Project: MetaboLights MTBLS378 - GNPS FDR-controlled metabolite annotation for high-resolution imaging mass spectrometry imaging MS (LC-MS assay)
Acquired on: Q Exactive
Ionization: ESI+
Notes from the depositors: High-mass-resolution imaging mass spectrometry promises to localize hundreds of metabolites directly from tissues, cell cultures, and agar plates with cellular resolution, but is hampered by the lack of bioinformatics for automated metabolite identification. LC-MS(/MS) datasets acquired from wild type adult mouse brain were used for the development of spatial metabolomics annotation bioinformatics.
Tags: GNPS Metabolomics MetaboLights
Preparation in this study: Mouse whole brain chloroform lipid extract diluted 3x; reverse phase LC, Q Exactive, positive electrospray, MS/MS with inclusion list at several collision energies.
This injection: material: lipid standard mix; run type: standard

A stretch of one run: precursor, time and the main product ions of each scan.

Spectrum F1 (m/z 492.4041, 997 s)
166.790:5.7
175.834:6.4
184.074:5.0
215.097:6.0
245.064:6.0
264.988:5.6
277.273:5.5
386.870:5.1
447.347:26.2
478.543:6.8
492.404:100.0

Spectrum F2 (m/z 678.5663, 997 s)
108.994:1.6
113.010:1.9
171.975:1.6
184.074:11.8
282.164:2.0
380.173:7.9
413.475:1.9
436.236:4.2
472.829:1.8
559.542:1.9
615.497:11.1
633.508:3.0
678.565:100.0

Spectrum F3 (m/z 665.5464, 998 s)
276.123:20.9
294.134:96.8
406.259:100.0
518.385:48.2
536.394:6.2
648.521:74.1

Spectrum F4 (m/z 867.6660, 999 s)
184.073:17.7
380.170:8.4
436.233:36.4
492.295:12.6
548.357:12.3
566.371:7.8
604.423:4.7
608.377:9.2
664.445:5.7
678.494:100.0
720.501:9.0
734.557:15.2
762.609:4.5
790.620:43.8
850.644:13.2
867.669:80.3

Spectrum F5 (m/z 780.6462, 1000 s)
184.073:17.7
521.395:9.2
605.453:8.5
735.589:100.0

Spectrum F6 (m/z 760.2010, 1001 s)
71.057:7.6
71.062:4.4
184.074:10.6
637.094:89.2
653.125:100.0
655.106:7.8
725.158:5.0

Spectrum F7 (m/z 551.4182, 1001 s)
70.976:41.4
309.133:40.9
408.384:27.8
488.350:100.0
506.362:88.7
534.499:4.3
551.414:5.3

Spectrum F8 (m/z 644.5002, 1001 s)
520.513:8.4
546.525:38.1
626.492:100.0

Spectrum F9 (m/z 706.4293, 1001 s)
70.972:5.3
70.976:13.1
184.074:53.3
185.077:2.3
615.502:8.0
670.398:4.9
672.425:18.3
688.419:52.4
706.424:100.0

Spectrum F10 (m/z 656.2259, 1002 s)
237.080:100.0
243.087:5.0
311.101:7.2
355.211:17.4
397.222:4.9
467.336:49.8
509.346:4.8
552.022:4.2
579.461:33.9
607.173:42.5
639.312:8.7
639.482:10.8
640.095:18.2
656.226:71.2

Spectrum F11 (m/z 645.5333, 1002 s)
547.526:8.1
600.476:100.0
627.495:29.9

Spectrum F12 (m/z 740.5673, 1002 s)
104.108:9.6
110.945:4.2
184.074:9.0
206.056:74.2
207.058:5.2
309.133:69.9
421.258:6.2
438.251:5.1
439.270:17.3
463.346:4.5
472.095:4.7
481.278:9.5
551.395:100.0
593.401:16.7
663.525:37.5
723.567:7.6
